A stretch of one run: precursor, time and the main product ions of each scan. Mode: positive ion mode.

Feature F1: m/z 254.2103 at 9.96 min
81.0697 Th, 15
83.0854 Th, 11
93.0695 Th, 9
95.0852 Th, 27
97.1008 Th, 9
109.1007 Th, 20
121.1006 Th, 16
135.1162 Th, 15
138.1270 Th, 13
152.1427 Th, 17
191.1786 Th, 12
208.2051 Th, 37
236.2000 Th, 9
254.2103 Th, 100

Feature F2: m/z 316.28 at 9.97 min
85.1009 Th, 8
88.0753 Th, 52
106.0858 Th, 100
298.3086 Th, 5

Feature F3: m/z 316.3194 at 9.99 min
85.1009 Th, 2
88.0753 Th, 12
106.0858 Th, 23
298.3085 Th, 1
316.3195 Th, 100

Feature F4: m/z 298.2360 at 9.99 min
81.0697 Th, 38
93.0695 Th, 28
95.0851 Th, 35
107.0851 Th, 28
109.1008 Th, 31
121.1007 Th, 48
123.1163 Th, 24
133.1006 Th, 30
147.1162 Th, 32
203.1787 Th, 75
221.1892 Th, 60
238.2156 Th, 45
249.1838 Th, 100
266.2102 Th, 67

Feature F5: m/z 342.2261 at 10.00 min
95.0852 Th, 10
97.0644 Th, 15
107.0852 Th, 9
109.1008 Th, 10
149.0956 Th, 19
191.1059 Th, 13
229.1576 Th, 24
247.1683 Th, 15
257.1519 Th, 11
275.1627 Th, 41
279.1940 Th, 100
293.1738 Th, 30
311.1846 Th, 10
325.1994 Th, 25

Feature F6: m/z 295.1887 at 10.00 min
81.0699 Th, 16
95.0849 Th, 20
109.1007 Th, 18
119.0848 Th, 19
147.1161 Th, 15
173.1311 Th, 16
175.1474 Th, 71
199.1466 Th, 17
217.1578 Th, 69
235.1684 Th, 100
245.1523 Th, 39
263.1625 Th, 26
277.1782 Th, 31
295.1884 Th, 37

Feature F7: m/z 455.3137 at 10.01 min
81.0698 Th, 65
93.0696 Th, 68
95.0853 Th, 73
97.1008 Th, 36
107.0852 Th, 67
109.1009 Th, 82
111.0803 Th, 48
119.0853 Th, 83
121.1006 Th, 100
133.1006 Th, 85
161.0951 Th, 57
341.2096 Th, 64
353.2091 Th, 100
437.3066 Th, 68

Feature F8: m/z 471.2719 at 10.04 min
81.0698 Th, 14
93.0696 Th, 15
95.0852 Th, 22
107.0851 Th, 20
109.1008 Th, 18
119.0853 Th, 19
121.1008 Th, 18
123.1160 Th, 12
133.1006 Th, 15
135.1165 Th, 14
161.0954 Th, 16
201.1263 Th, 14
303.1906 Th, 16
471.2785 Th, 100

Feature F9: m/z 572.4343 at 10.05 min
83.0853 Th, 11
85.1009 Th, 47
87.0438 Th, 8
89.0594 Th, 100
99.1165 Th, 5
117.0906 Th, 7
133.0853 Th, 78
141.1630 Th, 7
177.1114 Th, 22
229.2153 Th, 5
273.2407 Th, 5
415.2515 Th, 5
476.2660 Th, 4
555.4083 Th, 11

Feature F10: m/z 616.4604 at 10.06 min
83.0854 Th, 9
85.1009 Th, 42
87.0438 Th, 9
89.0594 Th, 100
97.1009 Th, 4
117.0904 Th, 10
131.0702 Th, 2
133.0854 Th, 70
177.1116 Th, 22
221.1383 Th, 4
229.2157 Th, 5
273.2412 Th, 4
599.4337 Th, 8
616.4640 Th, 3

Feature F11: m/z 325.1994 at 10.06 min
111.0433 Th, 6
115.0382 Th, 3
153.0537 Th, 9
181.0484 Th, 5
181.1211 Th, 3
191.1054 Th, 6
209.1160 Th, 100
219.1003 Th, 3
237.1107 Th, 76
251.1259 Th, 2
269.1364 Th, 15
293.1726 Th, 6
325.1989 Th, 3

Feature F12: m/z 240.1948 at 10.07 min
83.0490 Th, 100
91.0540 Th, 3
95.0846 Th, 2
130.1586 Th, 54
156.1375 Th, 5
175.9837 Th, 2
240.1954 Th, 24

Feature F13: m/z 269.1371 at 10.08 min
111.0436 Th, 9
115.0385 Th, 6
125.0591 Th, 2
153.0540 Th, 13
163.1110 Th, 3
181.0487 Th, 6
181.1215 Th, 5
191.1058 Th, 9
209.1163 Th, 100
219.1006 Th, 3
237.1112 Th, 42
251.1266 Th, 2
251.1996 Th, 3

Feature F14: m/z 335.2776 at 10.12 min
83.0854 Th, 12
85.1009 Th, 54
89.0594 Th, 100
95.0853 Th, 5
99.1166 Th, 4
107.0699 Th, 7
121.1004 Th, 3
133.0854 Th, 49
151.0959 Th, 7
167.1423 Th, 5
177.1115 Th, 10
195.1219 Th, 41
261.1838 Th, 3
335.2795 Th, 10

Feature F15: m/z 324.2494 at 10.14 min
95.0853 Th, 5
109.1012 Th, 4
119.0854 Th, 4
229.1582 Th, 6
247.1685 Th, 5
261.1844 Th, 3
264.1662 Th, 5
275.1640 Th, 4
279.1942 Th, 100
289.1793 Th, 6
289.2145 Th, 18
307.1883 Th, 8
307.2250 Th, 12
324.2461 Th, 70

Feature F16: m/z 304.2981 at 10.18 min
91.0539 Th, 48
156.1375 Th, 1
212.2364 Th, 26
304.2982 Th, 100

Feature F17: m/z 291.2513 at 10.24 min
81.0696 Th, 2
83.0853 Th, 3
85.1009 Th, 39
89.0594 Th, 100
107.0699 Th, 7
133.0854 Th, 23
151.0959 Th, 42
249.1839 Th, 4
259.1669 Th, 4

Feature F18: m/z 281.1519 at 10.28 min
133.0642 Th, 3
175.0746 Th, 100
235.1107 Th, 6
248.1186 Th, 4
263.1418 Th, 90
281.1521 Th, 51

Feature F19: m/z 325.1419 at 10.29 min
95.0852 Th, 3
121.1010 Th, 4
165.0696 Th, 7
178.0772 Th, 4
179.0848 Th, 100
205.0639 Th, 20
207.1161 Th, 38
209.1160 Th, 7
237.1100 Th, 5
251.1060 Th, 9
265.1213 Th, 4
279.1729 Th, 7
289.2154 Th, 5
308.2928 Th, 4

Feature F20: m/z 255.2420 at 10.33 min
130.1585 Th, 100
156.1377 Th, 11
255.2419 Th, 42

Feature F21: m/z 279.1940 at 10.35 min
81.0697 Th, 24
93.0695 Th, 19
95.0488 Th, 17
95.0850 Th, 33
107.0852 Th, 25
109.1006 Th, 27
121.1007 Th, 26
149.0227 Th, 19
159.1165 Th, 19
201.1626 Th, 27
219.1737 Th, 21
247.1683 Th, 100
261.2199 Th, 19
279.1937 Th, 44

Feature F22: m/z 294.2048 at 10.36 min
161.0954 Th, 36
165.0540 Th, 17
175.1110 Th, 8
179.1057 Th, 8
203.1057 Th, 42
221.1164 Th, 100
277.1785 Th, 5

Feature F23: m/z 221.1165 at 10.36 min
119.0850 Th, 12
133.1005 Th, 12
137.0592 Th, 31
137.0954 Th, 35
147.1166 Th, 20
161.0957 Th, 100
161.1321 Th, 25
165.0539 Th, 90
165.0903 Th, 22
175.1109 Th, 12
179.1056 Th, 53
203.1056 Th, 27
203.1785 Th, 9
221.1162 Th, 93

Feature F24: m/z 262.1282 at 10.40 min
116.0524 Th, 53
172.1147 Th, 100
262.1277 Th, 25

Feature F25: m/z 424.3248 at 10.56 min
83.0853 Th, 5
85.1009 Th, 20
89.0593 Th, 8
103.0749 Th, 4
117.0540 Th, 100
133.0852 Th, 8
161.0802 Th, 8
267.1424 Th, 12
424.3253 Th, 3

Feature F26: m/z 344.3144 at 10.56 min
88.0753 Th, 100
95.0851 Th, 2
106.0857 Th, 25
221.1316 Th, 3
283.2615 Th, 51
295.1677 Th, 5
344.3141 Th, 41

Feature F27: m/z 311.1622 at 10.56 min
81.0696 Th, 5
91.0538 Th, 5
93.0697 Th, 4
95.0850 Th, 6
105.0331 Th, 5
109.1009 Th, 6
121.1004 Th, 6
135.1162 Th, 6
222.1030 Th, 48
223.1111 Th, 5
223.1468 Th, 5
251.1418 Th, 100
279.1364 Th, 77
311.1619 Th, 10

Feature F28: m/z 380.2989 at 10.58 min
83.0853 Th, 5
85.1009 Th, 23
87.0438 Th, 4
89.0594 Th, 5
117.0541 Th, 100
133.0852 Th, 3
161.0802 Th, 4
163.0957 Th, 6
191.0909 Th, 3
195.1214 Th, 3
223.1167 Th, 22
335.2552 Th, 2
363.2725 Th, 4

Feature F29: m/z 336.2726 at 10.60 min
83.0853 Th, 13
85.1009 Th, 28
87.0437 Th, 4
89.0593 Th, 13
101.0957 Th, 6
107.0697 Th, 5
117.0540 Th, 100
119.0696 Th, 3
133.0851 Th, 3
147.0649 Th, 3
151.0958 Th, 16
179.0906 Th, 31
207.0851 Th, 4
319.2466 Th, 8

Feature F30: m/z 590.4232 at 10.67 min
85.1007 Th, 15
87.0438 Th, 12
89.0593 Th, 100
119.0852 Th, 5
121.0642 Th, 30
133.0853 Th, 70
135.0797 Th, 9
147.0798 Th, 14
149.0959 Th, 13
165.0900 Th, 22
177.1119 Th, 18
247.2040 Th, 24
291.2299 Th, 38
573.3975 Th, 14

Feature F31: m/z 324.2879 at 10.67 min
81.0697 Th, 43
83.0854 Th, 17
93.0696 Th, 17
95.0851 Th, 48
97.1008 Th, 10
107.0851 Th, 16
109.1007 Th, 32
121.1005 Th, 16
123.1164 Th, 18
135.1161 Th, 20
153.1265 Th, 15
289.2503 Th, 18
307.2613 Th, 100
324.2883 Th, 20

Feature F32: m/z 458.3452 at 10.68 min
85.1009 Th, 22
89.0594 Th, 82
93.0695 Th, 9
121.0642 Th, 75
133.0853 Th, 64
147.0797 Th, 11
165.0903 Th, 55
177.1117 Th, 10
209.1162 Th, 24
227.1267 Th, 6
247.2045 Th, 18
291.2302 Th, 19
315.1785 Th, 100
441.3186 Th, 22

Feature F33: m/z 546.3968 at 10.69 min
85.1009 Th, 28
87.0436 Th, 14
89.0594 Th, 100
95.0850 Th, 13
121.0642 Th, 47
133.0853 Th, 81
147.0794 Th, 20
149.0956 Th, 14
165.0901 Th, 25
177.1109 Th, 26
247.2044 Th, 23
291.2306 Th, 40
403.2321 Th, 17
529.3708 Th, 23

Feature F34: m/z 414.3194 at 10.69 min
85.1009 Th, 19
89.0593 Th, 49
93.0694 Th, 8
121.0642 Th, 66
133.0853 Th, 23
147.0795 Th, 7
165.0903 Th, 46
177.1115 Th, 6
183.1008 Th, 4
209.1161 Th, 12
247.2044 Th, 5
271.1525 Th, 100
291.2303 Th, 6
397.2935 Th, 8

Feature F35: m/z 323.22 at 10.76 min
79.0541 Th, 13
93.0695 Th, 15
97.1007 Th, 14
107.0849 Th, 27
109.1008 Th, 19
125.0955 Th, 20
135.0797 Th, 15
151.1110 Th, 14
165.0903 Th, 82
171.1012 Th, 22
179.1059 Th, 24
193.1213 Th, 58
245.1886 Th, 23
291.1939 Th, 100

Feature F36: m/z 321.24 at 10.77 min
81.0696 Th, 34
95.0851 Th, 64
107.0850 Th, 51
109.1009 Th, 55
121.1005 Th, 44
133.1007 Th, 18
135.1160 Th, 32
147.1160 Th, 35
175.1466 Th, 33
179.1422 Th, 19
187.1472 Th, 34
271.2049 Th, 54
289.2145 Th, 100
303.2301 Th, 41

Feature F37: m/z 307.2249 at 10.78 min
81.0698 Th, 43
93.0693 Th, 30
95.0852 Th, 35
104.0617 Th, 100
107.0851 Th, 35
109.1008 Th, 46
117.0691 Th, 25
119.0850 Th, 59
121.1007 Th, 41
133.1005 Th, 29
147.1161 Th, 27
169.9720 Th, 25
171.9696 Th, 23
275.1986 Th, 65

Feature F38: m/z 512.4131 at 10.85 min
85.1009 Th, 18
87.0439 Th, 4
89.0594 Th, 100
97.1009 Th, 4
99.1164 Th, 2
107.0700 Th, 2
111.1162 Th, 3
117.0904 Th, 4
133.0853 Th, 53
177.1114 Th, 15
257.2464 Th, 6
301.2720 Th, 5
327.1998 Th, 8
495.3871 Th, 12

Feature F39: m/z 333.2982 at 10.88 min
85.1009 Th, 53
89.0593 Th, 100
95.0851 Th, 3
99.1167 Th, 4
105.0695 Th, 4
107.0697 Th, 7
109.1007 Th, 4
117.0542 Th, 5
119.0851 Th, 5
121.1003 Th, 3
133.0855 Th, 22
135.1161 Th, 5
151.0958 Th, 61
301.2153 Th, 11

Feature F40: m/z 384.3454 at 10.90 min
81.0696 Th, 49
83.0852 Th, 14
95.0851 Th, 52
97.1007 Th, 12
109.1007 Th, 31
111.1162 Th, 13
123.1161 Th, 20
137.1317 Th, 11
161.1317 Th, 14
196.1685 Th, 14
228.1947 Th, 74
317.2820 Th, 14
335.2925 Th, 100
352.3194 Th, 58

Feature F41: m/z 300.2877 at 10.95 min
81.0696 Th, 14
83.0852 Th, 11
85.1009 Th, 17
91.0535 Th, 3
95.0851 Th, 25
97.1007 Th, 8
109.1007 Th, 14
111.1163 Th, 3
123.1161 Th, 7
239.2355 Th, 3
282.2775 Th, 25
283.2614 Th, 100
300.2879 Th, 91

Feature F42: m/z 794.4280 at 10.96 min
181.0486 Th, 7
209.1160 Th, 61
237.1110 Th, 100
293.1726 Th, 43
512.3856 Th, 5

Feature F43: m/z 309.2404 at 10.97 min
79.0540 Th, 17
81.0333 Th, 14
81.0696 Th, 24
93.0695 Th, 29
95.0487 Th, 24
95.0850 Th, 14
105.0694 Th, 14
107.0850 Th, 25
125.0955 Th, 20
133.1005 Th, 17
147.1161 Th, 15
151.1110 Th, 34
161.1317 Th, 20
277.2146 Th, 100

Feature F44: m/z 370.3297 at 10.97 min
81.0696 Th, 3
83.0853 Th, 2
88.0753 Th, 53
95.0851 Th, 3
106.0857 Th, 100
309.2768 Th, 17
335.2923 Th, 7
352.3187 Th, 3
370.3301 Th, 23

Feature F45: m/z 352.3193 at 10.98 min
81.0696 Th, 98
83.0852 Th, 17
95.0850 Th, 99
97.1006 Th, 16
109.1006 Th, 69
121.1005 Th, 13
123.1161 Th, 44
127.1110 Th, 12
135.1161 Th, 10
137.1317 Th, 18
161.1316 Th, 11
317.2821 Th, 16
335.2925 Th, 100
352.3194 Th, 22

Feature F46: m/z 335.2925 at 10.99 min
79.0540 Th, 11
81.0696 Th, 100
83.0853 Th, 19
93.0695 Th, 14
95.0851 Th, 98
97.1007 Th, 14
107.0850 Th, 12
109.1007 Th, 57
121.1006 Th, 15
123.1162 Th, 34
135.1163 Th, 11
137.1318 Th, 14
317.2815 Th, 10
335.2928 Th, 65

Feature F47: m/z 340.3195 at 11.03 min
81.0696 Th, 65
83.0853 Th, 95
95.0852 Th, 64
97.1007 Th, 100
109.1008 Th, 39
111.1164 Th, 56
121.1007 Th, 27
123.1162 Th, 29
141.1269 Th, 29
147.1163 Th, 19
287.2710 Th, 22
305.2820 Th, 45
322.2806 Th, 22
340.3188 Th, 34

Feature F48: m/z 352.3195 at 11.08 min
81.0697 Th, 81
83.0854 Th, 29
93.0696 Th, 16
95.0851 Th, 96
97.1008 Th, 25
107.0849 Th, 16
109.1007 Th, 54
121.1006 Th, 27
123.1162 Th, 29
135.1165 Th, 20
137.1320 Th, 14
317.2827 Th, 27
335.2926 Th, 100
352.3241 Th, 21

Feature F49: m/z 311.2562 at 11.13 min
81.0696 Th, 56
83.0853 Th, 51
93.0694 Th, 43
95.0850 Th, 69
97.1009 Th, 27
107.0850 Th, 42
109.1006 Th, 43
121.1006 Th, 87
135.1162 Th, 71
137.1318 Th, 33
149.1319 Th, 37
233.2256 Th, 100
243.2093 Th, 23
261.2202 Th, 32

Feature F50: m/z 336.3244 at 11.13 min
81.0697 Th, 90
83.0853 Th, 52
93.0695 Th, 22
95.0851 Th, 100
97.1008 Th, 51
107.0850 Th, 22
109.1007 Th, 72
121.1006 Th, 36
123.1162 Th, 39
133.1006 Th, 25
135.1162 Th, 33
301.2870 Th, 51
319.2980 Th, 92
336.3248 Th, 45

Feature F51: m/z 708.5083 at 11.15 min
327.0755 Th, 12
383.1389 Th, 33
439.2007 Th, 50
495.2634 Th, 100
551.3253 Th, 56
607.3878 Th, 55
663.4508 Th, 39

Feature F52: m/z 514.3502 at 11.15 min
107.0487 Th, 41
149.0591 Th, 81
163.1110 Th, 12
205.1214 Th, 100
219.1735 Th, 49
261.1830 Th, 6
297.1095 Th, 4
329.1371 Th, 15
347.1488 Th, 4
353.1734 Th, 3
385.1998 Th, 5
514.3521 Th, 5

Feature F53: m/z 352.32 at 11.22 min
81.0696 Th, 82
83.0853 Th, 20
93.0695 Th, 27
95.0851 Th, 100
97.1008 Th, 28
107.0852 Th, 31
109.1009 Th, 57
121.1008 Th, 38
123.1163 Th, 29
135.1163 Th, 27
149.1318 Th, 20
299.2722 Th, 32
317.2821 Th, 74
335.2928 Th, 39

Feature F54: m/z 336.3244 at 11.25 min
81.0696 Th, 94
83.0853 Th, 59
95.0851 Th, 100
97.1006 Th, 54
107.0850 Th, 22
109.1006 Th, 62
114.0906 Th, 21
121.1008 Th, 42
123.1161 Th, 46
133.1005 Th, 28
135.1164 Th, 27
301.2866 Th, 44
319.2979 Th, 76
336.3250 Th, 35

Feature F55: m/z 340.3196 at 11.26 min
81.0697 Th, 52
83.0851 Th, 32
95.0850 Th, 63
97.1009 Th, 39
109.1006 Th, 41
111.1164 Th, 15
121.1006 Th, 24
123.1158 Th, 27
133.1006 Th, 19
135.1163 Th, 29
147.1158 Th, 17
287.2709 Th, 47
305.2817 Th, 100
322.3092 Th, 71

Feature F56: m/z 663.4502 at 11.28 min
81.0698 Th, 3
91.9113 Th, 3
105.0693 Th, 4
163.1475 Th, 8
180.1736 Th, 21
198.1845 Th, 4
226.1792 Th, 100
327.0758 Th, 24
383.1388 Th, 29
439.2014 Th, 45
495.2634 Th, 69
551.3253 Th, 41
607.3898 Th, 23
663.4528 Th, 5

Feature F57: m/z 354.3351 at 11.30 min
81.0696 Th, 58
83.0852 Th, 79
95.0851 Th, 69
97.1007 Th, 100
103.0749 Th, 33
109.1006 Th, 37
111.1163 Th, 44
123.1161 Th, 23
135.1162 Th, 19
147.1162 Th, 19
149.1318 Th, 20
175.1472 Th, 20
301.2874 Th, 20
319.2975 Th, 47

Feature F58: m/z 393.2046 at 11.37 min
87.0440 Th, 5
116.0522 Th, 72
127.1133 Th, 4
134.1250 Th, 4
172.1147 Th, 100
187.9338 Th, 5
204.0863 Th, 23
356.7111 Th, 4

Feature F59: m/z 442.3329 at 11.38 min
81.0696 Th, 76
83.0853 Th, 43
93.0695 Th, 16
95.0851 Th, 80
97.1007 Th, 43
107.0851 Th, 18
109.1006 Th, 54
121.1006 Th, 32
123.1163 Th, 32
133.1006 Th, 22
135.1161 Th, 27
301.2873 Th, 44
319.2977 Th, 100
336.3242 Th, 72

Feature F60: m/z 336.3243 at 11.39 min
81.0696 Th, 82
83.0853 Th, 55
95.0851 Th, 100
97.1008 Th, 43
107.0849 Th, 24
109.1007 Th, 58
121.1005 Th, 33
123.1163 Th, 35
133.1003 Th, 29
135.1160 Th, 29
161.1319 Th, 21
301.2871 Th, 47
319.2979 Th, 79
336.3243 Th, 45

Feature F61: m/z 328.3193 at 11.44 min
81.0697 Th, 12
83.0852 Th, 11
85.1009 Th, 16
95.0851 Th, 21
97.1008 Th, 8
109.1007 Th, 10
123.1162 Th, 4
137.1317 Th, 2
296.2919 Th, 3
310.3085 Th, 29
311.2924 Th, 74
328.3195 Th, 100

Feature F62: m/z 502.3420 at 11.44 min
289.0973 Th, 8
345.1599 Th, 29
401.2221 Th, 100
457.2843 Th, 41

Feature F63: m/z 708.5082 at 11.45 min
228.1946 Th, 3
318.1430 Th, 3
327.0754 Th, 13
383.1388 Th, 28
439.2003 Th, 53
495.2637 Th, 100
551.3258 Th, 44
607.3893 Th, 46
663.4477 Th, 34

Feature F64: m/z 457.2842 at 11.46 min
95.0851 Th, 4
105.0340 Th, 2
289.0971 Th, 12
345.1596 Th, 34
401.2221 Th, 100
457.2856 Th, 12

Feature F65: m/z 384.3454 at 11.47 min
81.0696 Th, 18
83.0853 Th, 27
95.0851 Th, 21
97.1007 Th, 28
109.1007 Th, 15
111.0799 Th, 10
111.1162 Th, 13
114.0908 Th, 15
121.1006 Th, 13
135.1161 Th, 15
149.1319 Th, 11
303.3027 Th, 20
321.3135 Th, 32
338.3400 Th, 100

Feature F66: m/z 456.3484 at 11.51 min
81.0697 Th, 62
83.0852 Th, 38
95.0851 Th, 75
97.1007 Th, 37
109.1008 Th, 52
121.1006 Th, 25
123.1162 Th, 29
133.1005 Th, 19
135.1161 Th, 21
137.1317 Th, 18
301.2871 Th, 45
319.2979 Th, 100
336.3242 Th, 52
407.2961 Th, 31

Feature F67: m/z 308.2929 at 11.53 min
81.0697 Th, 83
83.0853 Th, 44
95.0852 Th, 100
97.1008 Th, 43
107.0850 Th, 24
109.1008 Th, 68
111.1164 Th, 27
121.1005 Th, 34
123.1164 Th, 32
135.1161 Th, 25
147.1164 Th, 23
273.2567 Th, 54
291.2669 Th, 71
308.2927 Th, 52

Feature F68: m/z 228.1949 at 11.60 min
81.0696 Th, 37
83.0852 Th, 34
93.0696 Th, 12
95.0851 Th, 100
97.1008 Th, 27
109.1007 Th, 62
116.9510 Th, 14
119.0849 Th, 20
133.1007 Th, 23
147.1158 Th, 12
163.9642 Th, 16
175.1473 Th, 69
193.1579 Th, 28
211.1682 Th, 12

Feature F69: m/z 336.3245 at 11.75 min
81.0696 Th, 91
83.0852 Th, 58
93.0694 Th, 25
95.0851 Th, 100
97.1008 Th, 52
107.0851 Th, 21
109.1007 Th, 70
121.1007 Th, 33
123.1162 Th, 30
133.1005 Th, 27
135.1161 Th, 28
301.2872 Th, 43
319.2977 Th, 77
336.3243 Th, 31

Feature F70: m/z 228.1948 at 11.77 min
81.0697 Th, 42
83.0853 Th, 32
95.0851 Th, 100
97.1007 Th, 30
109.1008 Th, 60
116.9514 Th, 20
118.9667 Th, 12
119.0851 Th, 19
133.1006 Th, 22
151.1474 Th, 13
163.9643 Th, 18
175.1473 Th, 81
193.1576 Th, 34
228.1948 Th, 16

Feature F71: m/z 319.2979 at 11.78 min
79.0541 Th, 10
81.0697 Th, 72
83.0854 Th, 8
93.0695 Th, 9
95.0851 Th, 86
107.0849 Th, 8
109.1005 Th, 33
121.1006 Th, 11
123.1162 Th, 26
135.1163 Th, 11
137.1321 Th, 10
149.1314 Th, 7
301.2862 Th, 23
319.2985 Th, 100

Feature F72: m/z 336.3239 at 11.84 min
81.0696 Th, 84
83.0852 Th, 53
93.0696 Th, 21
95.0850 Th, 100
97.1007 Th, 55
109.1004 Th, 74
121.1002 Th, 36
123.1165 Th, 44
135.1164 Th, 33
147.1162 Th, 26
161.1315 Th, 20
301.2867 Th, 47
319.2984 Th, 96
336.3242 Th, 57

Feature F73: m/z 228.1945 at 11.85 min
81.0696 Th, 44
83.0853 Th, 33
95.0851 Th, 100
97.1007 Th, 29
109.1008 Th, 63
116.9510 Th, 14
119.0849 Th, 16
133.1001 Th, 24
134.9615 Th, 13
147.1160 Th, 13
163.9645 Th, 26
175.1473 Th, 75
193.1579 Th, 36
228.1960 Th, 17

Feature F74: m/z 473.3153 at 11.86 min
249.0661 Th, 27
305.1281 Th, 45
361.1909 Th, 100
417.2530 Th, 36
473.3154 Th, 8

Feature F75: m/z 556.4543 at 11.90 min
81.0697 Th, 9
83.0853 Th, 6
95.0850 Th, 11
97.1005 Th, 6
107.0851 Th, 4
109.1006 Th, 5
163.1472 Th, 12
180.1739 Th, 26
181.1577 Th, 5
219.1734 Th, 19
226.1791 Th, 100
300.2151 Th, 5
313.2712 Th, 17
538.4451 Th, 24

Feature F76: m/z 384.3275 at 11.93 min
81.0696 Th, 60
83.0852 Th, 42
95.0851 Th, 75
97.1007 Th, 41
109.1006 Th, 53
121.1006 Th, 23
123.1162 Th, 30
133.1004 Th, 17
135.1161 Th, 23
161.1316 Th, 16
301.2870 Th, 48
319.2977 Th, 100
336.3241 Th, 49
384.3273 Th, 27

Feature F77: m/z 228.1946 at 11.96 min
81.0697 Th, 42
83.0853 Th, 41
95.0851 Th, 100
97.1009 Th, 37
109.1007 Th, 63
116.9510 Th, 19
117.9589 Th, 14
119.0848 Th, 21
133.1005 Th, 25
134.9614 Th, 16
151.1476 Th, 14
163.9644 Th, 37
175.1474 Th, 88
193.1578 Th, 35

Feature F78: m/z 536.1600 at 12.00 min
91.0569 Th, 14
149.0442 Th, 14
167.0546 Th, 30
221.0833 Th, 3
223.0628 Th, 4
225.0419 Th, 5
239.0938 Th, 8
281.0492 Th, 11
283.0287 Th, 8
299.0598 Th, 100
344.9747 Th, 15
359.0267 Th, 8
415.0347 Th, 10
503.1046 Th, 4

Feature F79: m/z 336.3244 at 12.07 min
81.0697 Th, 80
83.0853 Th, 57
93.0694 Th, 20
95.0851 Th, 100
97.1008 Th, 47
107.0850 Th, 24
109.1007 Th, 59
121.1006 Th, 30
123.1162 Th, 29
133.1005 Th, 26
135.1161 Th, 26
301.2870 Th, 44
319.2979 Th, 70
336.3247 Th, 31

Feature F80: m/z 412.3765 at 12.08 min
81.0697 Th, 9
83.0852 Th, 5
95.0852 Th, 8
97.1007 Th, 4
107.0851 Th, 6
121.1007 Th, 4
163.1473 Th, 15
173.1315 Th, 5
180.1738 Th, 30
181.1579 Th, 7
198.1838 Th, 4
208.1684 Th, 6
226.1792 Th, 100
245.1734 Th, 10

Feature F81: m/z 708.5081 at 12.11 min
160.1455 Th, 5
194.2449 Th, 7
208.0400 Th, 6
291.9806 Th, 6
327.0759 Th, 6
343.3347 Th, 7
383.1410 Th, 8
439.2010 Th, 44
495.2648 Th, 96
551.3260 Th, 100
607.3898 Th, 63
663.4494 Th, 85

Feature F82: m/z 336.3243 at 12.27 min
81.0696 Th, 63
83.0853 Th, 56
95.0852 Th, 100
97.1008 Th, 41
107.0852 Th, 23
109.1007 Th, 49
114.0910 Th, 20
121.1006 Th, 31
123.1159 Th, 37
133.1004 Th, 23
135.1161 Th, 23
301.2865 Th, 50
319.2982 Th, 60
336.3249 Th, 33

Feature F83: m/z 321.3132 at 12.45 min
81.0697 Th, 32
83.0853 Th, 32
95.0851 Th, 33
97.1007 Th, 36
109.1008 Th, 25
111.1163 Th, 16
121.1003 Th, 14
123.1163 Th, 10
125.1319 Th, 8
135.1162 Th, 17
137.1315 Th, 7
149.1318 Th, 10
303.3026 Th, 31
321.3134 Th, 100

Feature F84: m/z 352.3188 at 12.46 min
81.0696 Th, 82
83.0853 Th, 32
93.0695 Th, 15
95.0850 Th, 89
97.1008 Th, 22
107.0848 Th, 17
109.1007 Th, 56
121.1010 Th, 24
123.1159 Th, 27
135.1160 Th, 28
142.1581 Th, 14
317.2845 Th, 28
335.2923 Th, 100
352.3186 Th, 22

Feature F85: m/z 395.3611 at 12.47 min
81.0697 Th, 10
93.0694 Th, 7
95.0851 Th, 12
107.0850 Th, 6
109.1007 Th, 7
121.1006 Th, 6
168.1740 Th, 10
236.1998 Th, 16
253.2262 Th, 12
360.3245 Th, 25
361.3085 Th, 20
377.3509 Th, 64
378.3348 Th, 12
395.3615 Th, 100

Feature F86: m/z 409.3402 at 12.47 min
81.0697 Th, 83
83.0851 Th, 42
93.0695 Th, 38
95.0850 Th, 100
97.1010 Th, 39
109.1007 Th, 58
123.1163 Th, 31
318.3150 Th, 34
334.3097 Th, 40
335.2924 Th, 34
346.3105 Th, 34
362.3036 Th, 46
392.3131 Th, 42
409.3399 Th, 32

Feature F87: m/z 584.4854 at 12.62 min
81.0697 Th, 7
83.0852 Th, 4
95.0850 Th, 11
97.1006 Th, 4
107.0850 Th, 5
121.1006 Th, 5
163.1476 Th, 11
180.1738 Th, 29
181.1576 Th, 6
208.1683 Th, 6
226.1792 Th, 100
300.2146 Th, 6
341.3034 Th, 10
566.4741 Th, 20

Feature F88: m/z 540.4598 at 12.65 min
81.0697 Th, 20
83.0853 Th, 24
95.0851 Th, 44
97.1008 Th, 19
109.1007 Th, 34
111.0798 Th, 10
119.0851 Th, 12
133.1006 Th, 16
135.1161 Th, 8
147.1159 Th, 8
175.1473 Th, 64
193.1577 Th, 41
211.1685 Th, 21
228.1949 Th, 100

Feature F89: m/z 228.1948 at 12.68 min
81.0696 Th, 37
83.0854 Th, 35
95.0851 Th, 100
97.1008 Th, 34
109.1007 Th, 67
116.9511 Th, 21
118.9667 Th, 15
119.0849 Th, 19
133.1004 Th, 26
163.9642 Th, 34
175.1474 Th, 82
193.1580 Th, 30
211.1682 Th, 13
228.1951 Th, 13

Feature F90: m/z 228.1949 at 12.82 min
81.0697 Th, 40
83.0852 Th, 35
95.0851 Th, 100
97.1007 Th, 27
109.1007 Th, 66
116.9512 Th, 21
117.9590 Th, 15
119.0849 Th, 21
133.1005 Th, 21
151.1472 Th, 13
163.9642 Th, 28
175.1473 Th, 80
193.1578 Th, 33
228.1954 Th, 14

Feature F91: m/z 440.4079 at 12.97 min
81.0697 Th, 25
83.0853 Th, 31
95.0851 Th, 56
97.1007 Th, 20
107.0850 Th, 11
109.1007 Th, 33
151.1476 Th, 11
163.1475 Th, 20
175.1474 Th, 58
180.1740 Th, 43
193.1578 Th, 32
211.1678 Th, 17
226.1792 Th, 100
228.1948 Th, 75

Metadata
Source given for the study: environmental samples
Instrument: Q Exactive
This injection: extract: solid phase extraction (PPL), methanol; method: C18 reverse phase, positive mode, Q Exactive; material: soil dissolved organic matter
Project: Soil DOM
Accession: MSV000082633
